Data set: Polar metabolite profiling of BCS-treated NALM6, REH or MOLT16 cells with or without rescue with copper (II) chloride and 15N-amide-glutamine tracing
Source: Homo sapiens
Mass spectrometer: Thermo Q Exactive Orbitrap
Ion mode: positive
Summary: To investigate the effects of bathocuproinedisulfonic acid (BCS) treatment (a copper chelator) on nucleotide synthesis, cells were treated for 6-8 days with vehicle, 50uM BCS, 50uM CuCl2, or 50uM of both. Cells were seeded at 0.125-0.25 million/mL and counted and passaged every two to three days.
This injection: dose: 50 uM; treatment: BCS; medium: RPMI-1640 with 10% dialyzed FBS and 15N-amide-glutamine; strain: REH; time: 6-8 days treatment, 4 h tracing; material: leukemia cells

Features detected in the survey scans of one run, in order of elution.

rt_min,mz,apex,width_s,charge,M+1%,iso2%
1.96,443.040,8.5e5,26,-,-,-
1.96,118.065,8.3e5,35,-,-,-
1.96,475.087,7.2e5,32,1,36,41
1.96,327.007,6.4e5,29,-,-,-
1.96,648.626,2.7e5,38,-,-,-
1.96,291.252,2.1e5,25,-,-,-
1.96,392.253,1.8e5,16,-,-,-
1.96,308.278,1.7e5,23,-,-,-
1.98,485.358,4.1e5,16,-,-,-
1.98,209.154,3.5e5,44,-,-,-
1.98,501.115,2.3e5,22,-,-,-
1.98,331.001,2.1e5,20,-,-,-
1.98,293.195,2.1e5,9,-,-,-
1.98,237.185,1.5e5,26,-,-,-
2.01,105.033,6.3e5,31,-,-,-
2.01,373.174,3.5e5,34,-,-,-
2.01,330.053,3.4e5,38,-,-,-
2.01,309.226,3.1e5,31,-,-,-
2.01,192.139,2.9e5,35,-,-,-
2.01,193.123,2.6e5,32,-,-,-
2.01,549.979,2.3e5,12,-,-,-
2.01,544.341,2.1e5,25,-,-,-
2.01,295.210,1.8e5,23,-,-,-
2.01,254.211,1.8e5,23,-,-,-
2.01,170.118,1.7e5,26,-,-,-
2.01,225.148,1.5e5,22,-,-,-
2.01,294.226,1.3e5,16,-,-,-
2.01,251.200,1.2e5,9,-,-,-
2.03,522.356,4.6e5,25,-,-,-
2.03,164.079,3.7e5,32,-,-,-
2.03,205.159,3.3e5,23,-,-,-
2.03,167.107,2.3e5,34,-,-,-
2.03,209.060,2.1e5,20,-,-,-
2.03,487.099,1.8e5,28,-,-,-
2.03,288.252,1.7e5,31,-,-,-
2.03,272.221,1.6e5,28,-,-,-
2.03,426.357,1.4e5,12,-,-,-
2.06,496.340,8.8e5,25,1,31,-
2.06,378.986,3.7e5,29,-,-,-
2.06,195.138,2.7e5,34,-,-,-
2.06,269.137,2.2e5,29,-,-,-
2.06,153.091,1.9e5,32,-,-,-
2.06,255.159,1.9e5,28,-,-,-
2.06,181.123,1.7e5,32,-,-,-
2.06,139.075,1.7e5,23,-,-,-
2.08,98.071,8.3e5,13,-,-,-
2.08,357.086,3.4e5,44,-,-,-
2.08,473.083,2.5e5,38,-,-,-
2.08,318.053,2.3e5,39,-,-,-
2.08,250.062,2.2e5,19,-,-,-
2.08,227.164,1.9e5,26,-,-,-
2.08,400.340,1.6e5,15,-,-,-
2.08,520.334,1.6e5,13,-,-,-
2.08,91.054,1.4e5,20,-,-,-
2.11,214.180,3.5e5,53,-,-,-
2.11,217.107,2.9e5,39,-,-,-
2.11,211.169,2.4e5,67,-,-,-
2.11,356.013,2.3e5,23,-,-,-
2.11,973.732,2.0e5,39,-,-,-
2.11,211.133,1.6e5,26,-,-,-
2.11,200.165,1.5e5,15,-,-,-
2.11,420.318,1.2e5,13,-,-,-
2.13,251.185,8.0e5,29,1,16,-
2.13,211.097,3.5e5,26,-,-,-
2.13,193.159,2.6e5,58,-,-,-
2.13,180.175,2.5e5,19,-,-,-
2.13,476.306,2.2e5,22,-,-,-
2.13,111.055,1.2e5,15,-,-,-
2.15,101.071,7.9e5,6,-,-,-
2.15,225.196,7.8e5,29,1,14,-
2.15,163.133,2.7e5,29,-,-,-
2.15,432.279,2.5e5,22,-,-,-
2.15,237.169,2.3e5,29,-,-,-
2.15,183.102,2.3e5,45,-,-,-
2.15,181.159,1.9e5,19,-,-,-
2.15,357.277,1.8e5,13,-,-,-
2.15,155.107,1.6e5,35,-,-,-
2.15,185.117,1.1e5,23,-,-,-
2.18,380.035,4.4e5,29,-,-,-
2.18,309.125,4.4e5,28,-,-,-
2.18,216.196,2.9e5,29,-,-,-
2.18,123.081,2.7e5,48,-,-,-
2.18,302.242,2.7e5,25,-,-,-
2.18,350.059,2.6e5,35,-,-,-
2.18,163.148,1.9e5,35,-,-,-
2.18,137.096,1.5e5,26,-,-,-
2.18,178.159,1.5e5,25,-,-,-
2.18,289.248,1.2e5,12,-,-,-
2.20,198.186,5.4e5,31,-,-,-
2.20,388.253,3.8e5,18,-,-,-
2.20,410.325,2.6e5,23,-,-,-
2.20,208.170,2.1e5,47,-,-,-
2.23,178.123,6.4e5,134,-,-,-
2.23,343.294,2.1e5,12,-,-,-
2.23,293.174,1.4e5,12,-,-,-
2.23,717.557,1.3e5,9,-,-,-
2.23,401.205,1.2e5,9,-,-,-
2.23,190.108,1.2e5,7,-,-,-
2.25,193.144,4.1e5,18,-,-,-
2.25,236.047,1.8e5,15,-,-,-
2.25,191.143,1.4e5,25,-,-,-
2.28,212.165,8.6e5,18,-,-,-
2.28,972.729,2.8e5,53,-,-,-
2.30,344.226,4.1e5,22,-,-,-
2.30,230.175,4.0e5,18,-,-,-
2.30,249.134,2.0e5,20,-,-,-
2.30,213.149,1.2e5,10,-,-,-
2.32,157.136,8.9e5,20,-,-,-
2.32,300.200,5.9e5,16,-,-,-
2.32,283.174,4.1e5,15,-,-,-
2.32,202.087,2.7e5,25,-,-,-
2.32,516.009,2.0e5,10,-,-,-
2.32,123.100,1.8e5,108,-,-,-
2.32,128.071,1.3e5,20,-,-,-
2.35,222.031,6.0e5,13,-,-,-
2.35,443.232,3.5e5,22,-,-,-
2.35,427.094,2.7e5,13,-,-,-
2.35,219.113,2.6e5,25,-,-,-
2.35,300.288,1.8e5,13,-,-,-
2.37,260.063,2.3e5,6,-,-,-
2.37,224.029,1.9e5,7,-,-,-
2.40,445.051,8.0e5,10,1,36,-
2.40,460.082,4.9e5,10,-,-,-
2.40,256.175,4.7e5,10,-,-,-
2.40,529.049,4.3e5,10,-,-,-
2.40,432.085,4.3e5,13,-,-,-
2.40,220.071,4.0e5,45,-,-,-
2.40,164.082,2.3e5,48,-,-,-
2.40,180.102,2.3e5,25,-,-,-
2.40,216.123,2.2e5,19,-,-,-
2.40,163.098,2.1e5,13,-,-,-
2.42,196.097,4.7e5,10,-,-,-
2.42,198.149,4.7e5,9,-,-,-
2.42,365.007,4.1e5,6,-,-,-
2.42,81.394,3.9e5,31,-,-,-
2.42,309.107,3.4e5,6,-,-,-
2.42,398.046,3.3e5,10,-,-,-
2.42,221.170,3.1e5,16,-,-,-
2.42,393.158,2.9e5,13,-,-,-
2.42,178.098,2.6e5,10,-,-,-
2.42,367.004,2.3e5,9,-,-,-
2.42,406.999,2.0e5,9,-,-,-
2.42,164.144,1.9e5,20,-,-,-
2.42,138.066,1.8e5,13,-,-,-
2.42,200.165,1.7e5,13,-,-,-
2.42,400.242,1.6e5,9,-,-,-
2.42,148.087,1.5e5,18,-,-,-
2.42,258.169,1.3e5,15,-,-,-
2.42,164.074,1.2e5,13,-,-,-
2.45,151.087,8.7e5,10,-,-,-
2.45,147.055,7.3e5,6,-,-,-
2.45,280.092,6.4e5,4,-,-,-
2.45,870.990,6.0e5,10,-,-,-
2.45,135.055,5.9e5,29,-,-,-
2.45,404.074,5.2e5,13,-,-,-
2.45,370.045,5.1e5,20,-,-,-
2.45,119.060,3.5e5,9,-,-,-
2.45,437.075,3.4e5,7,-,-,-
2.45,219.057,3.3e5,20,-,-,-
2.45,439.026,3.1e5,15,-,-,-
2.45,355.171,3.0e5,15,-,-,-
2.45,461.009,2.9e5,26,-,-,-
2.45,358.367,2.5e5,69,-,-,-
2.45,242.175,2.4e5,54,-,-,-
2.45,151.050,2.0e5,13,-,-,-
2.45,343.038,1.9e5,13,-,-,-
2.45,815.690,1.8e5,51,-,-,-
2.45,193.061,1.7e5,56,-,-,-
2.47,462.966,9.3e5,12,-,-,-
2.47,137.082,6.1e5,13,-,-,-
2.47,136.087,4.2e5,10,-,-,-
2.47,154.098,3.9e5,15,-,-,-
2.47,179.093,3.5e5,16,-,-,-
2.47,167.072,3.2e5,22,-,-,-
2.47,338.097,3.1e5,43,-,-,-
2.47,73.076,2.9e5,19,-,-,-
2.47,170.093,2.9e5,15,-,-,-
2.47,125.082,2.7e5,31,-,-,-
2.47,175.098,2.5e5,15,-,-,-
2.47,123.067,2.5e5,7,-,-,-
2.47,149.082,2.4e5,15,-,-,-
2.47,283.072,2.4e5,35,-,-,-
2.47,166.098,2.3e5,18,-,-,-
2.47,155.093,2.2e5,10,-,-,-
2.47,208.108,2.0e5,56,-,-,-
2.47,165.077,1.9e5,10,-,-,-
2.47,126.066,1.7e5,12,-,-,-
2.47,764.595,1.5e5,20,-,-,-
2.47,202.109,1.5e5,13,-,-,-
2.49,776.602,1.5e5,26,-,-,-
2.52,241.081,4.5e5,26,-,-,-
2.52,211.046,2.3e5,41,-,-,-
2.54,98.071,7.8e5,16,-,-,-
2.54,168.079,5.8e5,26,-,-,-
2.54,283.029,3.9e5,44,-,-,-
2.54,341.140,3.4e5,12,-,-,-
2.54,208.016,2.8e5,23,-,-,-
2.54,782.596,1.7e5,12,-,-,-
2.54,103.087,1.7e5,13,-,-,-
2.54,127.087,1.6e5,26,-,-,-
